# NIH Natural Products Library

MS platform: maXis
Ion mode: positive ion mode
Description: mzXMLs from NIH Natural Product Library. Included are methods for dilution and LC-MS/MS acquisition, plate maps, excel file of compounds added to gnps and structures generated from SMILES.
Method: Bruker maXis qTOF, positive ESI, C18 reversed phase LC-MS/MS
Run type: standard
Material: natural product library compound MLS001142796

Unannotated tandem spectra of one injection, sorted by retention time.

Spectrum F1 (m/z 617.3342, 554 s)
M/Z|int (%)
146.9442|21.9
180.9476|21.7
202.9640|23.0
208.9794|18.3
216.9855|19.1
219.0039|31.3
220.9818|22.2
224.9704|19.8
226.9465|18.5
240.9618|100.0
242.9577|30.8
245.0199|19.8
275.0429|25.3
330.1170|18.5
409.1480|24.5
423.1560|22.4
577.3348|23.2
579.3383|41.5

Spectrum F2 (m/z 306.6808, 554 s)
M/Z|int (%)
134.9475|36.1
136.9362|36.1
141.1700|33.1
142.9206|36.1
153.0221|33.1
162.9314|100.0
167.0145|35.3
170.9782|33.1
172.1069|33.8
174.9331|33.1
180.9500|36.8
181.9463|36.1
183.0513|35.3
194.9227|37.6
200.8797|41.4
212.2341|33.1
218.8703|34.6
273.0561|32.3

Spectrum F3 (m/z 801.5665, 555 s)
M/Z|int (%)
180.9570|25.1
216.9941|29.2
235.0055|25.6
240.9612|39.7
375.1866|39.3
403.1463|26.9
459.2887|41.6
509.1537|50.7
537.3886|37.5
543.3730|100.0
544.3709|60.3
544.8840|26.9
545.3694|32.9
677.3511|46.1
679.3286|34.7
749.3483|41.6
750.3577|29.7
751.3622|68.0

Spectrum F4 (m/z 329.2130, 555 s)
M/Z|int (%)
102.9230|31.9
103.9123|30.8
116.9287|77.8
134.9435|55.1
144.9371|45.9
148.9349|35.1
152.9945|27.0
153.0221|29.2
162.9370|100.0
166.9276|29.7
180.9492|65.4
182.9499|44.3
188.9850|36.8
194.9300|28.1
208.9756|38.9
216.9879|46.5
232.9919|28.1
234.9624|49.7

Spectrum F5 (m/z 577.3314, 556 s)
M/Z|int (%)
113.0415|48.2
158.9629|30.0
162.0542|28.2
168.9369|100.0
176.0695|28.2
178.9359|28.2
186.9467|31.8
240.9649|66.4
242.9552|32.7
243.9511|25.5
409.1336|35.4
410.1386|39.1
411.1429|23.6
413.1510|33.6
574.3407|41.8
575.3953|30.9
575.4358|27.3
577.3289|60.0

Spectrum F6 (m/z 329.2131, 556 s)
M/Z|int (%)
101.9075|18.1
116.9308|29.2
134.9430|47.6
136.9388|22.9
141.0021|29.2
146.9362|20.9
160.9552|22.1
162.9375|100.0
164.9323|38.1
174.9647|16.0
182.9396|34.1
184.0031|16.0
190.9464|15.8
216.9786|16.6
218.9775|17.5
230.9987|18.9
234.9917|21.8
287.0674|19.8

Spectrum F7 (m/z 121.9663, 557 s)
M/Z|int (%)
106.0665|100.0
107.0728|56.7
120.0822|46.7
121.9696|50.0

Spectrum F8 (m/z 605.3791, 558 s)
M/Z|int (%)
124.1087|23.1
164.9322|19.5
249.9841|20.1
273.0392|32.0
293.7655|21.3
300.1377|21.9
327.8186|21.9
329.2396|23.1
378.9023|19.5
460.9909|29.0
499.2688|29.6
537.4001|100.0
538.3939|45.0
540.3816|23.1
543.2028|28.4
602.3373|24.3
603.4026|20.1
603.4515|27.2

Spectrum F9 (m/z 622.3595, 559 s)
M/Z|int (%)
142.9893|27.2
159.0128|24.7
164.9342|29.1
240.9599|60.7
242.9586|100.0
281.0562|33.5
331.1024|26.0
332.1151|29.1
333.1287|32.9
334.1006|26.0
411.1366|36.7
474.2204|30.4
537.3945|36.7
538.4004|25.3
558.3113|27.2
577.3265|27.9
577.3678|27.2
579.3335|76.6

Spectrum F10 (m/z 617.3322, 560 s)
M/Z|int (%)
124.1620|36.8
125.0952|35.4
140.9926|31.9
153.0195|34.7
165.9333|32.6
178.9518|33.3
180.9493|54.2
222.9940|32.6
231.0012|92.4
236.9608|37.5
240.9619|38.9
325.2834|45.1
329.1161|77.1
331.0979|34.0
404.0987|33.3
458.2052|34.7
577.3441|100.0
579.3285|44.4

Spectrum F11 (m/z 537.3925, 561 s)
M/Z|int (%)
144.9621|7.3
145.9703|5.0
162.9701|5.0
193.9170|6.1
197.9986|6.9
234.9940|6.6
293.1147|6.7
318.7442|5.9
335.1022|5.0
343.7888|6.1
357.2961|6.7
366.1879|5.5
382.8296|5.5
385.1671|7.5
390.7756|5.5
390.8464|5.6
405.1918|5.0
537.3985|100.0

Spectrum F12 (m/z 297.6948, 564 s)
M/Z|int (%)
103.9996|54.4
110.9835|41.1
122.9166|57.8
126.9486|52.2
128.9466|47.8
130.9315|61.1
140.9136|43.3
144.9673|94.4
158.9303|100.0
174.9199|47.8
186.9257|72.2
211.0068|54.4
220.9244|48.9
230.9456|42.2
235.9968|53.3
247.8993|50.0
250.8789|41.1
293.1487|42.2

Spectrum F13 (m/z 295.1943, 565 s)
M/Z|int (%)
111.9838|42.6
121.9191|40.9
126.9519|38.3
133.9114|29.6
140.9208|31.3
154.9707|42.6
158.9267|100.0
160.9236|33.9
162.9800|40.0
176.9368|28.7
186.9249|40.9
199.0642|31.3
214.9193|40.9
216.9874|74.8
228.9206|47.8
232.9249|34.8
235.0011|47.8
251.9139|49.6

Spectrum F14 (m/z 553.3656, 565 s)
M/Z|int (%)
101.9541|58.9
115.9603|52.6
116.9621|52.6
117.9630|60.0
214.9156|100.0
230.9305|54.7
232.9249|83.2
245.9196|47.4
250.9608|50.5
269.9928|48.4
280.2959|56.8
307.0388|70.5
372.2146|53.7
397.8139|50.5
410.8360|52.6
442.7410|47.4
445.1564|64.2
459.3988|53.7

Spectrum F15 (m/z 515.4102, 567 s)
M/Z|int (%)
97.9878|49.0
126.1393|44.0
133.0354|55.0
138.0541|39.0
143.0190|100.0
168.9310|37.0
179.0052|35.0
196.0320|36.0
230.8943|50.0
232.9177|50.0
259.8343|37.0
281.3501|39.0
348.2910|54.0
369.7883|37.0
393.8703|45.0
402.7958|36.0
441.8539|39.0
453.3405|49.0

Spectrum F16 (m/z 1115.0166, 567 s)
M/Z|int (%)
140.8580|15.8
176.0247|13.2
178.0279|15.4
183.0325|17.5
194.0371|100.0
195.0378|17.9
196.0347|35.0
197.0421|22.2
206.0293|17.1
211.8781|14.1
545.2979|17.9
592.0711|15.8
600.3812|12.4
603.1495|17.5
759.5923|20.5
869.6395|13.2
901.2932|15.8
907.4939|11.5

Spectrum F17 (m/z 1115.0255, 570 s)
M/Z|int (%)
113.0754|10.9
164.1538|10.4
176.0220|12.4
177.8593|11.8
178.0213|10.7
192.0177|24.0
193.2165|13.3
194.0361|92.9
195.0312|33.1
196.0325|100.0
197.0309|10.4
204.0374|11.8
206.0264|11.2
213.9923|15.4
460.0307|10.4
827.2477|12.7
878.0120|10.9
929.6550|11.8

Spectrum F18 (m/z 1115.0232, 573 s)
M/Z|int (%)
150.9998|13.7
158.9750|12.1
166.9756|10.2
176.0296|11.0
178.0304|12.3
191.0671|11.0
191.9953|9.1
194.0364|100.0
195.0408|14.5
196.0362|56.3
197.0315|12.3
204.0056|10.7
230.0901|12.1
257.1240|9.1
340.1813|13.9
749.6785|9.4
850.8998|9.1
860.5235|14.5

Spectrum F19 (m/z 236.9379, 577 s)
M/Z|int (%)
103.9507|48.5
133.9089|36.6
138.9627|35.6
155.9781|59.4
168.9227|100.0
173.8920|35.6
178.9258|50.5
179.9274|38.6
181.9245|46.5
191.9473|53.5
193.9113|34.6
198.9377|46.5
201.8792|39.6
203.9317|35.6
205.0730|35.6
209.1172|35.6
216.0027|44.6
228.8601|35.6

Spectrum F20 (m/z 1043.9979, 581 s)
M/Z|int (%)
122.9975|100.0
124.9933|59.7
126.0274|29.2
141.0114|21.1
143.0037|18.7
149.9867|33.3
173.0794|22.2
458.2389|22.8
649.7109|17.0
663.6033|22.8
769.5464|22.2
784.5311|19.9
795.5121|17.5
826.6857|17.5
854.1486|22.2
854.9282|26.9
917.1529|20.5
922.0536|17.0

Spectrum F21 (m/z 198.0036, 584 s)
M/Z|int (%)
99.9180|34.7
106.9881|44.2
116.9793|64.2
117.9336|76.9
120.9518|65.3
128.9533|40.0
129.9587|40.0
130.9658|30.5
131.9790|35.8
135.9480|44.2
138.9535|33.7
139.9429|37.9
156.9726|100.0
157.9531|36.8
157.9781|17.9
162.9141|35.8
174.9738|53.7
192.9785|58.9

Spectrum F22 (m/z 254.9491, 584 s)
M/Z|int (%)
151.1100|32.7
162.9090|44.2
166.9037|31.0
167.9132|27.4
168.9261|50.4
172.8648|34.5
177.8644|39.8
177.9202|44.2
178.9251|26.5
180.0744|26.5
183.9146|31.9
185.9522|42.5
198.9350|50.4
200.9359|32.7
201.9302|100.0
211.9386|31.9
214.9189|44.2
219.8871|41.6

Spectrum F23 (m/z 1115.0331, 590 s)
M/Z|int (%)
117.0613|23.1
123.9405|17.4
191.9985|20.7
192.0180|22.7
193.9282|15.7
194.0378|100.0
195.0425|14.5
196.0371|25.2
197.0281|17.8
217.0281|16.1
223.9850|15.7
302.0896|20.7
559.0662|11.2
619.6946|14.1
775.5941|13.6
907.8657|11.2
921.9524|11.6
968.7742|19.8

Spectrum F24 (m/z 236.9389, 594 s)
M/Z|int (%)
146.1073|31.9
150.9169|31.9
165.9127|26.5
168.9283|70.8
183.9148|100.0
186.9357|35.4
191.9404|39.8
201.9302|29.2
233.1101|34.5

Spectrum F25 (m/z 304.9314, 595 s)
M/Z|int (%)
172.1225|13.9
195.1912|43.6
200.8485|47.5
201.8680|39.6
203.8552|39.6
209.9009|45.6
220.8918|54.4
227.8918|100.0
238.8826|55.5
245.9008|24.8
261.8983|29.7
263.9034|41.6
264.8926|25.7

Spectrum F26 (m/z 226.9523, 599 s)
M/Z|int (%)
98.9634|30.8
100.9352|49.4
102.9548|37.4
116.9535|41.7
116.9707|45.0
118.9384|100.0
120.9562|50.5
126.9743|29.7
128.9872|45.0
135.9457|33.0
142.9561|34.1
145.9269|15.4
156.9714|36.3
158.9627|40.6
163.9420|56.1
165.9383|47.2
167.9209|49.4
185.9274|17.6
